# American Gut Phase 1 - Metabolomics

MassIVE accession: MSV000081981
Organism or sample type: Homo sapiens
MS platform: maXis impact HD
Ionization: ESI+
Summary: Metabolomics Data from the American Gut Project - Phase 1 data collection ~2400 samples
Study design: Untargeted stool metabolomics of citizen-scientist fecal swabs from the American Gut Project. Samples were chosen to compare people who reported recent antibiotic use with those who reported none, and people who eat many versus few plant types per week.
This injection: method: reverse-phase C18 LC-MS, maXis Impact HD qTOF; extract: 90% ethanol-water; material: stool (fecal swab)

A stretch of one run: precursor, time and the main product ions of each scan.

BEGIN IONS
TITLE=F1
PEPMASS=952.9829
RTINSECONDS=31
374.982 22
449.020 12
500.878 9
602.911 17
626.778 10
730.823 9
803.877 41
804.880 10
821.888 100
822.894 19
END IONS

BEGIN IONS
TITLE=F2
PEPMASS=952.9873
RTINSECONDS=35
374.983 16
449.022 14
500.880 11
542.891 10
602.910 17
626.779 10
803.880 46
804.880 12
821.887 100
822.891 23
END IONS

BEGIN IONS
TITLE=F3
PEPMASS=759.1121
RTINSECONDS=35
121.064 27
138.090 41
139.091 3
291.940 2
413.967 2
475.994 3
540.005 9
622.029 100
623.034 16
624.027 4
END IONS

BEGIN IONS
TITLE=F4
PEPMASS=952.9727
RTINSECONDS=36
374.983 21
449.022 15
500.881 16
528.875 11
602.914 16
626.776 14
730.823 12
803.876 48
821.888 100
822.891 21
END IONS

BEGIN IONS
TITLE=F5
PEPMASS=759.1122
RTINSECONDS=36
121.063 29
138.089 40
139.094 2
247.930 3
475.997 4
540.001 4
558.018 4
622.030 100
623.033 16
624.034 2
END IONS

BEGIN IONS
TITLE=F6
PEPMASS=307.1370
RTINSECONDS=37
165.063 100
166.064 7
244.117 4
262.128 3
272.113 5
290.124 11
END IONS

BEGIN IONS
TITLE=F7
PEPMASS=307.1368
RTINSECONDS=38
128.105 2
165.063 100
166.064 10
244.117 6
262.128 7
272.107 3
290.120 14
END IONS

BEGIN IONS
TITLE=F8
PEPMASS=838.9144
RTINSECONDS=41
301.929 25
374.983 59
449.020 37
500.881 30
528.878 36
602.917 49
626.769 25
803.865 56
803.891 47
821.886 100
END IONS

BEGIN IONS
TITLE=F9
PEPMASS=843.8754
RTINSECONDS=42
501.885 9
542.892 11
543.897 9
602.928 11
693.997 7
822.896 11
823.903 7
840.862 21
841.375 9
843.871 100
END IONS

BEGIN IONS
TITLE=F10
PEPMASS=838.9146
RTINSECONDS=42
374.983 33
449.020 17
500.879 19
528.875 21
602.909 18
626.781 19
652.972 16
803.880 42
821.888 100
822.888 28
END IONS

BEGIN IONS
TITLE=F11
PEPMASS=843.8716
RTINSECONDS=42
354.928 7
413.811 11
528.874 14
533.807 7
602.911 13
644.014 12
656.790 8
823.900 7
840.856 10
843.871 100
END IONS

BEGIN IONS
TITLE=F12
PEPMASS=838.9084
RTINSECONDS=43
374.984 41
449.020 28
500.879 23
528.873 20
575.934 20
602.908 27
803.880 54
804.885 28
821.884 100
822.888 32
END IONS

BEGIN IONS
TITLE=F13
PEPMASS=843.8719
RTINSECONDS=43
98.970 7
449.007 7
602.919 10
788.639 7
803.873 8
804.888 8
822.877 11
840.872 25
841.362 11
843.868 100
END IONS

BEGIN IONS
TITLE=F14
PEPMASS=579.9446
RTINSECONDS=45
216.935 12
239.990 10
259.943 10
260.154 11
287.971 10
488.879 100
489.889 34
511.444 9
512.487 11
561.962 10
END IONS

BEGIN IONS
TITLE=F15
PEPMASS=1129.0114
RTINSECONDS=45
226.111 6
244.115 10
262.136 6
272.112 10
290.121 27
308.134 100
309.138 9
821.878 6
840.241 5
843.861 13
END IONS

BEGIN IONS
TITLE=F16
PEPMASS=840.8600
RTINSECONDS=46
301.926 23
374.974 21
449.024 17
528.875 16
602.916 32
656.788 22
803.880 80
821.889 100
822.914 19
840.868 28
END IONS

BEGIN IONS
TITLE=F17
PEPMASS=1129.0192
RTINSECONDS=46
226.115 11
244.118 19
254.878 6
262.127 8
272.109 23
290.124 43
291.131 6
308.133 100
309.136 33
310.138 7
END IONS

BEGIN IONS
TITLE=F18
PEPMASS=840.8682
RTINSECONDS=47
374.986 31
449.025 30
500.888 34
542.889 28
560.894 30
602.916 62
803.883 69
821.889 100
822.889 41
840.871 70
END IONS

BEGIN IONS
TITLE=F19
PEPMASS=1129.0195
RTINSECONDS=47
244.117 14
262.125 11
263.132 11
272.111 38
288.227 9
290.120 55
308.132 100
309.142 16
314.124 15
843.844 10
END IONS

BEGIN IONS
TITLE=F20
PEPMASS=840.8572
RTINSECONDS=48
374.972 13
449.019 21
528.877 21
542.887 12
602.917 18
803.872 40
821.885 100
822.893 20
823.894 14
840.857 34
END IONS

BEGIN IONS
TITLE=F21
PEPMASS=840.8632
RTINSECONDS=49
374.982 35
449.023 30
500.867 17
528.875 33
602.909 42
803.874 45
804.882 23
821.890 100
822.902 18
840.869 22
END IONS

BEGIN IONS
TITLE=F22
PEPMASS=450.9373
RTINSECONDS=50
133.035 7
166.869 19
215.056 8
264.910 7
301.923 15
375.974 7
430.423 28
439.428 100
439.926 25
441.436 8
END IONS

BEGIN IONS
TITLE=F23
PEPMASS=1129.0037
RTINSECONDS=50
81.896 6
244.115 10
262.126 11
272.113 13
290.122 15
291.125 5
308.133 100
309.132 7
310.133 6
1129.017 4
END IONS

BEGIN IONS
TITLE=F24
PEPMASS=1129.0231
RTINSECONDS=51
184.098 8
244.120 4
289.087 4
290.124 33
296.116 4
308.133 100
309.138 15
311.072 7
585.919 5
716.511 5
END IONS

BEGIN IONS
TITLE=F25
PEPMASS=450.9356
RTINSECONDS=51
130.018 8
208.065 7
246.974 7
310.938 7
321.113 13
388.928 9
430.423 27
439.425 100
439.931 8
448.432 12
END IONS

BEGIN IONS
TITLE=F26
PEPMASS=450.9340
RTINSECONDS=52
166.870 11
282.914 9
301.925 17
310.929 8
430.422 47
430.918 8
439.423 100
439.921 14
440.421 12
448.428 8
END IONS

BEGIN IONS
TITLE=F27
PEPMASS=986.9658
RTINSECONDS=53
166.087 22
374.981 22
449.019 15
500.881 24
560.896 16
602.909 16
803.879 36
804.878 15
821.889 100
822.902 21
END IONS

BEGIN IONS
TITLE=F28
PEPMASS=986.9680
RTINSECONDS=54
166.085 17
374.982 23
449.019 21
602.905 20
626.775 12
656.788 12
730.820 14
803.878 55
821.887 100
822.890 33
END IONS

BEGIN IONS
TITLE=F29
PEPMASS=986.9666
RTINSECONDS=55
374.983 15
449.019 12
500.878 9
560.900 10
602.915 21
626.777 12
803.877 54
804.882 10
821.888 100
822.895 23
END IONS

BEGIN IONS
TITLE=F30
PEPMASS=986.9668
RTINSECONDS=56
166.086 14
374.984 23
449.019 13
528.874 12
560.904 13
602.914 16
626.775 12
803.876 49
821.888 100
822.893 21
END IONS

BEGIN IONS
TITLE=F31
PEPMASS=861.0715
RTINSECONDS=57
166.084 37
249.087 49
323.125 48
450.039 17
471.861 17
527.073 18
562.916 49
693.978 19
695.986 100
697.002 30
END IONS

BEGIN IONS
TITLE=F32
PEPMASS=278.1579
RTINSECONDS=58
133.033 10
145.074 11
150.056 10
196.134 13
214.144 42
215.145 12
232.158 16
242.140 42
260.148 100
278.159 21
END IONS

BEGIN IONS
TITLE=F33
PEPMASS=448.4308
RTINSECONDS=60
257.933 15
310.934 18
326.926 12
338.949 24
340.938 11
366.972 18
384.470 11
430.418 21
439.426 100
439.928 33
END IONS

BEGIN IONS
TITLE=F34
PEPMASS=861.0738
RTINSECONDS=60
249.083 11
323.120 22
527.076 9
528.879 9
562.919 12
675.964 12
677.976 11
695.988 100
696.988 39
861.064 13
END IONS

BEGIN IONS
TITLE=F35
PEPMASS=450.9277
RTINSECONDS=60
187.048 12
246.974 11
301.922 13
310.934 35
331.977 11
375.972 16
430.419 36
430.927 20
439.425 100
439.926 23
END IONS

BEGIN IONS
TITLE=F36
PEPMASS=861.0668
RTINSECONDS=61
323.116 29
374.977 12
435.004 21
466.047 21
467.056 16
527.070 12
562.913 36
604.929 20
677.993 18
695.992 100
END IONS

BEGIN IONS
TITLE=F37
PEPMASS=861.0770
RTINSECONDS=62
166.084 34
249.084 14
323.121 13
340.150 13
562.911 17
604.931 22
677.981 17
693.966 15
695.987 100
859.051 13
END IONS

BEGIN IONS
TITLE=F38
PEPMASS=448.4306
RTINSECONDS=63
166.867 12
282.915 13
283.916 12
301.921 16
366.365 10
375.972 19
411.832 11
430.415 19
439.427 100
439.935 14
END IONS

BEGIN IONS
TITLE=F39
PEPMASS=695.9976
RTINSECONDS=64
249.085 24
323.119 44
374.986 27
527.072 50
562.917 77
604.928 33
653.978 70
675.969 28
677.989 41
695.991 100
END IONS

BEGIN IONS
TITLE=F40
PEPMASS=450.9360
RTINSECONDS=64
130.018 10
166.866 20
301.926 14
310.924 15
326.928 8
375.973 25
430.421 35
430.923 9
439.425 100
439.930 35
END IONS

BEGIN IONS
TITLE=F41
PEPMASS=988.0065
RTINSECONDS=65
166.086 10
374.984 18
449.020 11
500.880 11
560.902 10
602.911 17
626.776 9
803.876 46
821.890 100
822.890 18
END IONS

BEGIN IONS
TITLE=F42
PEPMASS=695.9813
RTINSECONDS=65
323.126 69
340.151 45
400.865 34
435.006 36
527.080 43
562.922 100
604.931 39
653.982 65
677.977 66
695.988 62
END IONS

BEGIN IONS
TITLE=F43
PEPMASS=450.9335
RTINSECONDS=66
98.974 17
166.866 6
292.920 11
301.924 18
310.931 8
338.944 6
375.970 15
430.424 23
439.427 100
439.923 12
END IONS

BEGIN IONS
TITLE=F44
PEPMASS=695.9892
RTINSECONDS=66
249.084 57
285.936 25
323.121 90
527.074 43
528.069 24
562.913 100
604.920 30
653.979 80
677.981 38
695.994 84
END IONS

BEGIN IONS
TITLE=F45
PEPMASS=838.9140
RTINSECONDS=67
301.932 24
374.982 43
411.837 23
449.020 47
528.876 53
558.851 23
576.870 27
602.910 75
803.877 100
821.888 90
END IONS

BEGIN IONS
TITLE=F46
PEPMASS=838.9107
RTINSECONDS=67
449.017 22
528.876 64
548.044 20
558.846 26
566.061 18
602.912 69
626.778 18
803.876 76
821.884 100
822.891 28
END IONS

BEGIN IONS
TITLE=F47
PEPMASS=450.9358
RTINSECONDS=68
112.989 9
166.862 27
301.927 21
310.932 16
366.968 13
430.422 46
430.930 11
439.427 100
439.929 15
440.431 10
END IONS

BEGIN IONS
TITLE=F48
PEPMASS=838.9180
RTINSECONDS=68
301.929 30
374.984 33
449.018 42
528.877 78
560.894 23
602.915 67
626.776 23
803.872 63
821.886 100
822.894 35
END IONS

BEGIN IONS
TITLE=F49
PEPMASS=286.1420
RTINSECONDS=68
121.100 6
127.053 11
154.075 6
165.074 6
168.062 6
191.082 7
199.042 8
204.125 6
242.105 7
286.141 100
END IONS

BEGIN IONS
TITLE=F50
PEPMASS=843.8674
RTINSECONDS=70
528.879 9
548.057 5
558.849 4
576.864 6
602.915 16
803.886 4
840.860 55
841.364 22
841.865 10
843.872 100
END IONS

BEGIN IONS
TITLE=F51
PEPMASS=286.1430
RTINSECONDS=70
98.058 8
122.106 9
145.061 15
168.089 7
185.061 8
225.039 8
226.042 8
237.098 11
266.258 11
286.142 100
END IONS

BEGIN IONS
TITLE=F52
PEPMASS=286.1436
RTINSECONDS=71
145.058 6
150.058 6
161.067 10
210.070 6
211.078 7
229.083 12
245.082 5
262.039 7
266.130 6
286.143 100
END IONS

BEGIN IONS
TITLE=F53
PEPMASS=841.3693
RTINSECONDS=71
374.984 31
449.021 32
500.878 29
528.876 76
560.904 33
602.912 100
626.771 31
803.878 84
821.883 87
841.361 82
END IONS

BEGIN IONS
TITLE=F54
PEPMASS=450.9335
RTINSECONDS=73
98.975 10
116.066 8
130.016 8
166.867 7
246.975 10
301.927 8
375.968 12
430.424 11
439.425 100
439.928 17
END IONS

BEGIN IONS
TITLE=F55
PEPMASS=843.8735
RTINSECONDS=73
374.982 5
528.878 13
566.060 5
576.859 7
602.909 18
803.890 6
840.866 63
841.365 23
841.861 13
843.868 100
END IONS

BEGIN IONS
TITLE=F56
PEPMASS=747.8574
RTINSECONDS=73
176.029 16
300.944 16
355.843 18
374.983 36
454.835 18
501.886 38
528.874 69
656.785 44
729.842 44
747.849 100
END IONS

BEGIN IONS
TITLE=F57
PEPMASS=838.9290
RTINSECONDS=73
321.109 36
374.984 28
449.022 23
500.883 36
528.880 29
542.899 32
602.908 60
626.777 24
803.879 100
821.880 85
END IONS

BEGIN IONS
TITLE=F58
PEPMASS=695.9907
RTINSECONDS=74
249.086 31
323.123 57
340.150 16
466.048 16
527.070 40
562.920 51
604.932 43
653.979 83
677.985 39
695.992 100
END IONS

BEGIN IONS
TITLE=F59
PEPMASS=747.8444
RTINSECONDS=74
300.953 24
301.935 34
374.983 69
375.985 16
501.892 42
528.875 100
578.948 22
656.786 43
729.843 25
747.852 61
END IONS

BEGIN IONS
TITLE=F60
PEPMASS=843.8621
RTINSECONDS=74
321.104 5
520.836 7
528.873 16
602.912 15
603.925 5
803.874 9
840.862 43
841.362 17
841.862 7
843.869 100
END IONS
